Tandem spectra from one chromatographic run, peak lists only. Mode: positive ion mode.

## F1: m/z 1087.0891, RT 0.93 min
922.011:100.0
166.088:22.9
923.011:16.8
922.137:15.3
120.077:7.9
295.173:7.1
717.200:7.1
490.430:7.0
315.167:6.6
922.944:6.5
540.215:6.2
537.286:5.5
923.176:5.3
343.196:4.4

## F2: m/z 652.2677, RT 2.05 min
203.105:100.0
217.143:17.6
181.046:17.3
465.228:16.6
144.064:16.4
305.147:16.4
236.109:16.1
243.101:16.1
428.084:16.1
140.069:15.9
459.096:15.9
240.106:15.7
361.263:15.4
130.085:14.9
259.093:14.7
173.053:14.5
352.118:14.5
437.160:14.2
169.096:14.0
184.071:14.0
279.137:14.0
385.190:14.0
458.129:14.0
340.117:13.7
492.227:13.7
381.112:13.5
470.194:13.5
509.565:13.5
533.213:13.5
237.130:13.3
386.197:13.3
447.163:13.3
463.468:13.3
307.123:13.0
559.548:13.0
330.128:12.8

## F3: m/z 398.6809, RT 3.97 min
326.143:100.0
136.078:37.9
349.147:37.1
285.128:28.0
226.084:26.5
350.151:25.2
230.113:23.9
335.159:21.6
296.141:20.8
326.653:19.5
333.146:19.1
199.139:18.0
294.132:16.5
398.681:15.5
327.146:15.3
340.153:15.3
375.688:15.3
264.122:14.8
318.191:14.8
327.658:14.6
234.170:14.2
276.116:14.2
221.086:14.0
195.117:13.8
203.100:13.8
293.162:13.8
290.106:13.3
327.172:13.3
226.121:13.1
277.164:13.1
284.137:13.1
364.026:13.1
374.663:13.1
390.164:13.1

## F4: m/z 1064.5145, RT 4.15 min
440.251:100.0
441.255:23.7
902.469:20.6
229.155:14.9
903.461:13.5
589.244:13.4
980.447:13.2
944.474:11.4
625.263:10.4
1064.512:10.0
229.184:9.8
837.374:9.4
782.343:8.9
484.264:8.5
674.322:8.5
476.167:8.4
212.101:8.4
1029.484:7.9
1010.458:7.7
1047.490:7.7
1028.483:7.4
784.327:7.3
440.320:6.9
590.255:6.8
944.576:6.3
790.404:6.2
1061.540:5.8
442.253:5.7
946.477:5.7
965.389:5.7
285.134:5.4
537.223:5.4
405.861:5.3
326.198:5.2
396.259:5.2
895.926:5.2

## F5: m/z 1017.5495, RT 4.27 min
360.192:100.0
658.363:37.3
1017.545:29.2
496.314:25.3
538.320:25.1
640.363:23.8
361.197:20.1
360.247:18.1
622.357:16.2
360.017:15.9
300.088:15.5
791.396:15.3
856.518:14.6
559.295:14.4
540.268:14.2
855.834:14.2
659.361:13.8
425.213:13.5
459.246:13.3
526.244:13.1
531.308:13.1
432.393:12.9
774.409:12.9
201.096:12.7
577.201:12.7
608.275:12.7
999.519:12.7
213.119:12.4
428.195:12.4
340.190:12.2
762.232:12.2
227.280:12.0
248.752:12.0
287.107:12.0
460.263:12.0
802.288:12.0

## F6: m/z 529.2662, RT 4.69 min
255.114:100.0
227.120:44.2
283.110:22.4
256.112:18.2
284.107:14.4
228.122:13.6
229.159:11.5
359.708:9.0
282.829:8.5
130.065:8.3
78.024:8.1
180.985:7.9
353.065:7.8
167.947:7.6
411.314:7.6
130.998:7.3
169.140:7.3
296.130:7.3
518.778:7.1
195.901:7.0
230.163:7.0
281.070:7.0
388.983:7.0
483.284:7.0
324.048:6.9
324.130:6.9
380.007:6.6
250.977:6.5
268.128:6.5
199.133:6.4
256.138:6.4
343.144:6.4
357.126:6.4
378.199:6.4
510.746:6.4
241.077:6.2

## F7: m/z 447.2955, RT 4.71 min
447.292:100.0
289.035:22.5
265.016:17.6
239.091:16.1
266.977:15.6
116.069:15.2
173.095:15.2
209.136:14.7
445.299:14.5
149.014:14.3
131.014:13.8
261.121:13.0
319.146:12.7
183.150:12.5
192.055:12.3
207.049:12.1
250.033:12.1
196.949:11.8
316.110:11.8
324.130:11.8
353.006:11.8
123.083:11.6
182.142:11.6
229.154:11.6
302.086:11.6
129.063:11.2
300.884:11.2
212.067:10.9
322.943:10.9
188.144:10.5
210.123:10.5
253.158:10.5
306.984:10.5
353.182:10.5
389.145:10.5
171.004:10.3

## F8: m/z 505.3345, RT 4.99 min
505.336:100.0
197.004:16.0
86.098:15.4
129.067:13.8
468.041:13.8
156.085:13.1
124.084:12.9
262.945:12.9
116.071:12.5
192.091:11.5
131.048:11.3
189.089:11.3
218.269:11.3
292.852:10.8
371.265:10.6
110.083:10.4
175.036:10.4
132.052:10.2
211.041:10.2
415.011:10.0
131.001:9.8
339.098:9.8
160.900:9.6
367.105:9.6
454.270:9.6
120.992:9.4
415.271:9.4
155.076:9.2
242.926:9.2
352.140:9.2
286.165:9.0
309.088:9.0
244.124:8.8
183.090:8.7
503.668:8.7
450.017:8.3

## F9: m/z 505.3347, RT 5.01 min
505.333:100.0
258.998:11.9
392.008:8.4
207.022:8.3
147.122:8.2
247.112:8.0
441.230:7.5
133.966:7.4
301.022:7.4
164.993:7.3
269.102:7.3
460.046:7.3
130.051:7.1
382.110:7.1
339.219:7.0
483.214:7.0
274.131:6.8
274.068:6.6
228.180:6.5
282.986:6.5
149.009:6.4
249.131:6.4
343.059:6.4
380.115:6.4
394.034:6.4
196.065:6.2
232.158:6.1
306.959:6.1
392.910:6.1
340.857:5.9
447.238:5.9
288.021:5.7
350.947:5.7
376.878:5.7
413.270:5.7
430.188:5.7

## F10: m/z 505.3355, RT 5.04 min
505.334:100.0
433.671:13.3
271.934:12.7
206.128:12.4
301.146:12.4
343.085:12.4
432.025:12.2
302.172:11.8
336.395:11.3
149.011:11.1
503.315:10.7
177.114:10.5
183.149:10.3
233.122:10.3
271.737:10.3
314.909:10.3
387.190:10.3
93.068:10.2
197.099:10.0
299.923:10.0
462.899:10.0
98.973:9.8
345.136:9.8
372.975:9.6
416.255:9.6
433.717:9.6
307.057:9.4
326.076:9.4
356.135:9.4
326.234:8.9
337.058:8.7
338.045:8.7
313.993:8.5
407.019:8.5
343.225:8.3
376.998:8.3

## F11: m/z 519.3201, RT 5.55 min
260.164:100.0
261.168:28.1
314.881:15.4
300.932:14.0
373.186:11.5
265.116:11.0
478.972:10.8
135.082:10.4
318.993:10.2
298.898:10.1
110.068:9.9
374.174:9.9
128.073:9.5
261.114:9.5
262.062:9.4
174.088:9.2
300.071:9.0
391.289:8.8
161.079:8.5
138.998:8.3
404.121:8.3
430.254:8.1
126.054:8.0
168.027:7.8
337.048:7.6
364.941:7.6
392.942:7.4
126.995:7.2
278.968:7.2
151.003:7.1
512.288:7.1
332.153:6.9
175.146:6.5
259.981:6.5
278.194:6.4
244.074:6.2

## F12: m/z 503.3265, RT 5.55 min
260.163:100.0
244.171:57.8
245.175:20.9
487.033:13.3
189.018:10.2
194.116:10.0
162.054:9.4
356.931:8.4
500.323:8.4
261.220:8.1
158.025:7.9
58.040:7.7
261.166:7.5
312.044:7.5
246.178:7.3
301.029:7.2
201.127:7.1
270.902:7.0
387.233:7.0
346.774:6.7
373.044:6.6
140.922:6.4
134.964:6.3
280.920:6.2
164.928:6.0
190.963:6.0
260.912:5.8
136.944:5.6
192.152:5.6
242.154:5.6
339.029:5.6
442.814:5.6
446.906:5.5
499.367:5.5
233.046:5.4
308.983:5.4

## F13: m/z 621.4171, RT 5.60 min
621.420:100.0
149.014:14.5
296.025:14.1
366.009:13.0
235.053:12.9
475.992:12.3
284.946:11.9
339.010:11.7
308.888:11.5
422.901:11.0
438.936:10.8
482.070:10.8
328.908:10.6
409.952:10.6
614.637:10.2
436.981:10.1
268.177:9.9
259.203:9.7
148.985:9.3
184.978:9.3
266.146:9.3
341.217:9.3
413.276:8.9
428.833:8.9
470.069:8.9
187.028:8.6
141.017:8.2
356.950:8.0
416.978:8.0
529.277:8.0
194.834:7.6
270.098:7.4
407.196:7.3
539.876:7.3
475.116:6.9
117.998:6.7

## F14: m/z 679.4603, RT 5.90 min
679.460:100.0
422.750:13.1
151.006:11.8
185.165:11.3
236.934:10.4
257.117:10.4
363.007:10.2
545.781:10.2
577.011:10.2
144.062:9.9
265.148:9.9
616.911:9.7
495.926:9.5
620.060:9.5
303.254:9.3
268.017:9.1
397.138:8.8
622.369:8.6
342.176:8.1
235.160:7.9
585.364:7.9
634.033:7.9
255.062:7.7
460.199:7.5
562.968:7.5
301.119:7.3
616.042:7.3
422.002:7.2
512.734:7.2
313.965:6.8
454.901:6.8
169.008:6.1
595.062:5.9
628.783:5.9
283.150:5.7
473.233:5.6

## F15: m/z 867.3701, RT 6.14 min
453.166:100.0
454.169:37.9
455.169:11.1
438.199:5.3
151.013:3.9
437.193:2.7
439.196:2.5
456.160:2.2
566.018:2.1
133.068:2.1
454.871:2.0

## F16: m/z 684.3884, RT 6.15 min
270.184:100.0
271.189:22.9
437.189:11.5
438.192:7.7
439.202:6.1
272.198:5.1
385.915:4.4
253.103:4.3
333.959:4.1
119.010:4.0
291.150:3.7
460.813:3.7
653.236:3.7
197.898:3.5
503.979:3.5
551.120:3.5
431.029:3.3
271.062:3.2
271.241:3.2
326.033:3.2
270.143:3.2
295.990:3.1
441.989:3.1
231.963:3.0
244.977:3.0
357.219:3.0
358.035:3.0
268.176:3.0
489.140:3.0
177.072:2.9
501.180:2.9
583.388:2.9
340.982:2.9
417.312:2.9
269.079:2.7
620.430:2.7

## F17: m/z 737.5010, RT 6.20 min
737.498:100.0
437.223:15.4
327.391:14.6
323.303:14.4
437.192:12.9
86.095:12.0
200.009:11.6
135.001:11.4
176.060:11.0
392.287:11.0
172.034:10.6
223.974:10.6
283.079:10.6
115.962:10.4
307.300:10.2
570.871:10.2
295.224:9.9
539.334:9.9
151.005:9.7
514.350:9.7
366.145:9.3
603.040:9.3
717.390:9.3
129.103:9.1
247.083:9.1
505.998:8.9
579.165:8.9
598.776:8.9
644.779:8.9
178.886:8.7
231.083:8.7
342.213:8.7
523.411:8.7
725.742:8.7
162.056:8.5
439.210:8.5

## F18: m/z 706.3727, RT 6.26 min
437.194:100.0
438.197:40.5
437.257:20.1
441.206:16.2
175.089:16.0
417.750:14.9
278.746:14.3
135.001:14.1
198.133:14.1
391.081:14.1
130.999:13.9
398.221:13.4
537.915:13.4
329.655:12.8
441.314:12.8
555.991:12.8
595.004:12.5
518.019:12.3
122.986:11.5
197.133:11.5
293.179:11.5
189.924:11.3
405.015:11.0
134.019:10.6
312.744:10.6
593.023:10.6
638.240:10.6
643.041:10.6
333.096:10.4
560.829:10.4
378.927:10.2
435.927:9.7
581.763:9.7
400.796:9.5
472.720:9.3
175.039:9.1

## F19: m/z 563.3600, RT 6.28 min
294.182:100.0
292.167:54.2
295.185:27.5
272.191:11.8
137.095:8.4
312.191:7.9
294.249:7.1
184.020:7.0
469.031:6.5
396.865:6.4
177.067:6.2
203.891:6.1
291.205:6.1
149.012:5.9
273.214:5.9
322.979:5.9
131.005:5.8
396.097:5.6
293.173:5.5
300.295:5.5
404.097:5.5
389.153:5.4
294.934:5.2
320.181:5.2
443.208:5.2
240.898:5.1
159.132:4.8
285.043:4.8
297.127:4.7
296.322:4.0
561.356:3.8
294.368:3.7
296.993:3.7
295.331:3.6
293.213:3.5
295.228:3.5

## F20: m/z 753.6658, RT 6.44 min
474.163:100.0
231.078:66.5
248.106:46.4
232.077:37.5
244.089:36.0
457.135:34.6
397.246:33.3
587.250:30.1
86.102:28.3
203.087:27.8
284.159:27.8
700.344:27.4
129.104:26.2
341.124:26.0
437.192:23.8
201.123:23.3
200.105:21.7
360.132:21.3
359.139:20.4
458.148:19.9
669.719:19.5
438.188:17.2
542.230:16.5
597.857:16.5
456.150:16.1
299.114:15.8
184.078:15.6
104.054:14.9
205.085:14.9
523.330:14.9
695.395:14.9
314.205:14.7
496.297:14.7
559.246:14.7
216.092:14.5
245.103:14.5

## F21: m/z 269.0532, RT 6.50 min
184.075:100.0
159.068:52.5
172.076:41.7
185.081:21.6
198.091:17.4
186.094:16.3
168.082:13.5
183.079:9.8
167.070:8.4
177.861:8.1
131.005:8.0
158.068:7.4
170.059:7.1
156.081:7.0
160.046:7.0
172.110:6.7
121.958:6.6
211.098:6.5
149.010:6.4
199.094:6.3
129.069:6.1
169.093:6.1
91.053:5.8
212.110:5.7
247.021:5.6
130.068:5.5
120.043:5.4
160.089:5.3
168.107:5.3
108.023:5.1
81.884:4.9
98.967:4.5
142.107:4.4
200.200:4.4
173.082:4.3
196.073:3.9

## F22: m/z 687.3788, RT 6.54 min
409.190:100.0
410.193:38.4
335.154:35.2
353.165:26.2
595.323:22.2
354.166:19.3
685.428:12.9
412.193:11.5
442.358:11.5
263.138:10.0
643.392:9.4
409.259:9.3
567.007:9.2
222.157:8.7
406.217:8.7
541.169:8.7
362.999:8.6
599.336:8.6
110.072:8.4
647.341:8.3
340.798:8.1
411.195:8.1
301.232:8.0
284.935:7.8
166.980:7.1
332.896:7.1
413.114:7.0
540.129:7.0
309.112:6.8
317.143:6.7
539.261:6.7
544.286:6.7
603.280:6.5
644.466:6.5
323.178:6.4
447.057:6.4

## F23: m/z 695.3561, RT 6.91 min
525.229:100.0
695.356:20.9
526.229:16.2
251.043:14.5
527.235:12.9
233.115:11.5
140.071:9.5
365.221:9.2
118.002:9.1
131.014:8.8
443.177:8.5
572.967:8.3
433.120:7.9
570.049:7.9
297.054:7.6
522.215:7.3
551.325:7.2
528.224:6.9
561.034:6.9
388.140:6.4
525.322:6.4
244.158:6.1
420.198:6.1
479.232:6.1
392.925:6.0
488.889:6.0
570.918:6.0
342.919:5.8
439.031:5.8
277.226:5.6
496.753:5.1
586.195:5.1
553.278:5.0
636.060:5.0
669.246:4.8
640.329:4.5

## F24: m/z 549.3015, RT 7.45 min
379.169:100.0
380.172:13.6
549.297:11.6
104.993:8.1
233.114:7.7
379.976:6.9
209.047:6.4
379.077:6.0
203.174:5.8
165.016:5.5
348.746:5.5
187.071:5.3
235.119:5.3
253.066:5.0
349.742:5.0
380.251:5.0
409.285:5.0
428.323:5.0
477.186:4.9
218.175:4.7
275.129:4.7
239.841:4.6
397.225:4.5
216.113:4.4
352.140:4.4
149.010:4.3
188.089:4.3
277.866:4.1
302.348:4.1
351.135:4.0
375.729:4.0
363.261:3.9
251.122:3.8
253.041:3.8
173.019:3.7
362.178:3.7

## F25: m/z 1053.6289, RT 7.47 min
549.299:100.0
550.300:41.1
527.314:23.9
380.178:20.6
379.171:14.4
551.326:12.5
525.142:9.0
242.936:8.1
402.684:8.1
518.811:8.1
391.179:8.0
549.839:7.8
884.474:7.8
565.303:7.7
701.249:7.5
142.952:7.2
165.970:7.2
219.119:7.2
548.171:7.2
551.313:7.2
543.286:6.9
679.889:6.9
1053.638:6.9
544.268:6.8
1049.738:6.8
1050.659:6.8
562.313:6.6
783.304:6.6
968.011:6.5
818.076:6.3
1049.628:6.3
550.216:6.2
550.365:6.0
683.855:6.0
784.144:6.0
918.163:6.0

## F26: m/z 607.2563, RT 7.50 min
379.170:100.0
549.297:48.3
380.171:29.9
171.168:20.2
233.155:17.1
550.301:17.1
321.095:15.3
140.064:15.1
200.099:14.8
329.950:14.6
135.119:14.3
354.071:14.1
216.144:13.5
324.266:13.5
372.208:13.5
391.218:13.0
378.977:12.8
353.133:12.5
567.244:12.5
576.171:12.5
604.487:12.5
494.108:12.3
127.130:12.0
151.974:12.0
313.123:12.0
318.124:12.0
366.789:12.0
605.215:12.0
271.147:11.8
295.143:11.5
320.198:11.5
402.249:11.5
547.268:11.5
249.084:11.3
313.211:11.3
331.168:11.3

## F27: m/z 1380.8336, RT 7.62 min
701.407:100.0
702.410:42.0
703.418:17.5
894.104:15.0
701.231:14.6
699.090:14.0
718.390:12.5
191.012:12.3
706.035:10.9
374.026:10.6
638.042:10.4
701.194:10.2
648.240:9.6
682.481:9.6
952.932:9.0
532.422:8.6
705.295:8.1
706.214:7.9
702.477:7.7
947.215:7.7
855.297:7.5
733.349:7.3
481.358:7.1
701.510:6.9
1227.038:6.9
387.310:6.7
1120.420:6.7
994.196:6.5
593.470:6.3
696.454:6.1
548.262:5.8
896.221:5.8
1287.113:5.8
702.326:5.4
1336.990:5.4
1057.153:5.2

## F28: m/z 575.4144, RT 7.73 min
575.410:100.0
573.363:18.0
187.019:12.9
276.159:10.5
472.757:9.6
229.141:8.6
428.075:8.6
554.425:8.6
306.019:8.3
541.262:8.3
84.084:8.1
327.237:8.1
331.013:8.1
270.182:7.8
343.229:7.8
256.974:7.7
328.879:7.7
419.233:7.5
345.121:7.4
176.060:7.1
203.114:7.1
234.928:7.1
468.243:7.1
140.076:6.7
212.145:6.7
290.950:6.6
472.321:6.4
192.962:6.3
516.368:6.3
255.068:6.0
446.965:6.0
292.260:5.8
468.122:5.8
231.041:5.6
313.940:5.5
379.201:5.5

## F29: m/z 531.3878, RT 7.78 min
531.384:100.0
292.900:12.9
195.008:11.6
523.966:11.6
116.028:11.4
153.123:11.4
296.188:11.2
298.173:11.2
111.044:11.0
260.157:10.4
111.115:10.2
303.988:10.0
180.140:9.8
529.258:9.6
132.099:9.4
287.037:9.2
414.258:9.0
316.852:8.6
332.301:8.6
396.294:8.4
173.071:8.2
434.980:8.0
175.080:7.8
418.253:7.8
491.270:7.8
513.345:7.8
176.067:7.6
222.952:7.6
233.170:7.6
526.896:7.6
161.005:7.1
350.005:6.7
372.215:6.7
330.214:6.1
529.327:4.7

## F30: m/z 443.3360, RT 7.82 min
443.335:100.0
389.784:18.9
177.093:16.0
175.078:13.6
109.098:13.4
245.106:13.2
103.091:13.0
301.177:13.0
354.681:13.0
342.327:12.3
213.012:12.1
80.950:11.6
440.394:11.4
139.076:11.2
149.094:11.2
355.216:11.2
287.900:11.0
220.861:10.8
279.153:10.8
441.242:10.8
181.116:10.3
283.257:10.3
340.175:10.1
121.102:9.9
413.381:9.4
428.273:9.4
181.060:8.8
341.335:8.8
340.317:8.6
325.965:7.5
352.953:7.5
438.720:7.0
270.189:6.6
254.856:5.7
376.927:5.5

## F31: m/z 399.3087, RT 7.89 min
399.307:100.0
189.089:16.0
117.073:12.7
233.074:12.1
144.021:11.9
357.149:11.9
292.094:11.4
343.240:11.4
345.088:11.2
229.118:11.0
172.946:10.8
376.350:9.0
158.929:8.8
222.899:8.1
240.976:6.8
397.229:6.8

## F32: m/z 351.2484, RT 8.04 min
172.076:100.0
159.068:97.6
284.200:24.4
186.091:22.6
242.154:19.7
177.046:18.5
228.138:18.0
254.149:12.6
214.116:12.1
335.305:11.7
117.886:11.5
336.347:10.9
198.097:10.3
168.120:9.7
183.047:9.7
283.180:9.4
312.262:9.4
122.055:9.2
246.132:8.8
183.071:8.6
213.110:8.6
146.063:8.3
163.920:8.3
173.069:8.2
200.096:8.2
212.131:8.2
184.068:7.9
229.133:7.9
105.036:7.6
156.077:7.6
220.218:7.6
318.163:7.4
212.105:7.3
108.860:7.1
100.046:7.0
228.177:6.8

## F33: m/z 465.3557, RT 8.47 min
465.356:100.0
368.351:55.1
311.298:37.5
260.199:11.5
283.203:10.6
102.090:10.3
394.367:10.1
369.375:9.8
85.064:9.2
229.160:8.9
128.104:8.5
277.144:8.3
337.106:8.2
447.293:7.9
184.886:7.6
209.001:7.6
225.035:7.5
162.049:7.2
334.276:7.0
281.053:6.9
404.029:6.9
166.936:6.7
350.880:6.6
246.868:6.4
301.319:6.3
369.350:6.1
245.879:6.0
353.233:6.0
365.252:5.7
353.275:5.2
275.162:4.8
312.294:4.2
225.112:4.0
328.325:4.0
305.213:3.7

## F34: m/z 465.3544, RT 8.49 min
465.354:100.0
368.357:20.8
311.294:17.2
353.228:10.4
102.087:9.2
354.230:9.1
186.951:7.2
325.864:7.0
328.316:6.7
224.918:6.4
369.359:6.4
128.106:5.4
444.454:5.3
269.986:5.1
137.130:4.9
254.820:4.8
331.142:4.8
142.997:4.7
141.962:4.7
242.935:4.4
425.803:4.4
193.128:4.1
299.265:4.1
349.239:4.0
392.307:4.0
405.328:3.9
421.352:3.9
113.926:3.9
163.805:3.9
294.248:3.9
85.062:3.8
220.194:3.8
261.184:3.6
307.209:3.6
312.311:3.6
246.986:3.5

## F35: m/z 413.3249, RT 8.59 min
413.325:100.0
107.087:13.1
175.028:8.5
202.115:8.2
164.151:7.2
127.886:6.9
97.062:6.6
231.075:6.5
237.235:6.5
183.174:6.2
301.143:6.2
373.225:6.1
179.144:5.9
153.052:5.8
159.044:5.0
177.051:5.0

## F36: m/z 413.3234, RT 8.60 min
413.324:100.0
109.100:12.5
165.125:11.1
90.976:10.2
181.116:10.1
378.210:10.1
184.884:9.9
374.766:9.9
387.268:9.5
153.057:8.8
373.973:8.7
117.073:8.5
300.050:8.1
327.078:8.1
161.134:7.4
199.167:7.4
218.857:7.4
369.157:7.2
314.211:6.9
211.098:6.5
376.249:6.0
230.899:5.7
161.089:4.2
163.075:4.2

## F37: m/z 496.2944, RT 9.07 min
496.292:100.0
191.210:13.5
395.088:12.6
157.094:12.4
275.277:12.4
327.226:12.2
158.013:11.6
349.243:11.6
451.401:11.3
321.212:10.9
156.980:9.4
494.425:9.4
184.197:9.0
494.317:8.3
457.320:8.1
465.287:8.1
262.178:7.9
328.096:7.9
493.338:7.9
461.240:7.5
490.178:7.5
464.370:6.9
241.766:6.4
449.321:6.2
349.161:5.8
402.415:5.8
286.118:5.6
450.185:5.4

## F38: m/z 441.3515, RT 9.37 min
441.353:100.0
184.889:28.0
353.178:16.2
231.214:14.8
150.132:14.1
320.301:13.2
147.115:12.7
165.172:12.7
295.221:12.2
360.991:12.0
387.370:12.0
402.265:12.0
181.097:11.3
213.070:11.3
187.161:11.1
329.203:10.9
145.101:10.6
125.032:10.2
305.849:10.2
117.067:9.9
322.904:9.9
251.011:9.2
338.337:9.0
389.329:9.0
399.328:9.0
278.082:8.8
439.495:8.5
120.076:8.1
438.420:7.9
224.263:7.2
399.240:7.2
361.199:6.2
184.913:5.5

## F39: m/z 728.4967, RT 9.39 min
685.434:100.0
686.436:50.2
687.441:13.3
728.494:8.5
186.121:6.6
688.435:3.7
210.111:3.7
663.427:3.7
117.090:3.5
176.063:3.4
454.099:3.3
611.014:3.2
191.078:3.0
622.169:3.0
725.131:3.0
230.163:3.0
259.078:2.9
215.139:2.9
187.136:2.8
456.483:2.8
684.997:2.8
422.234:2.7
424.717:2.7
726.015:2.7
638.952:2.7
451.295:2.6
704.125:2.6
184.068:2.6
562.387:2.6
583.503:2.6
200.124:2.6
207.028:2.6
263.122:2.6
724.441:2.6
691.088:2.5
377.140:2.5

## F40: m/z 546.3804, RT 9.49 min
546.374:100.0
544.357:25.9
543.432:20.4
167.070:20.0
217.096:15.0
434.248:12.8
110.122:11.6
533.524:11.1
175.942:10.9
387.002:10.7
184.076:10.5
218.078:10.5
543.375:10.0
285.825:9.7
305.136:9.7
337.295:9.7
432.240:9.7
544.520:9.7
262.861:9.5
353.327:9.2
413.255:9.2
489.017:9.2
209.038:8.6
225.070:8.6
255.085:8.6
151.108:8.5
429.257:8.3
161.127:8.1
183.063:8.1
424.734:8.1
489.443:8.1
199.161:7.9
226.948:7.9
483.370:7.9
529.363:7.8
225.876:7.6

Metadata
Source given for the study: Homo sapiens
MS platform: maXis
Preparation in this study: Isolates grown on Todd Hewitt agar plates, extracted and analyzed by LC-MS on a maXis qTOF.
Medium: Todd Hewitt agar
Material: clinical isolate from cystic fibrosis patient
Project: CF Strains Todd Hewitt Agar
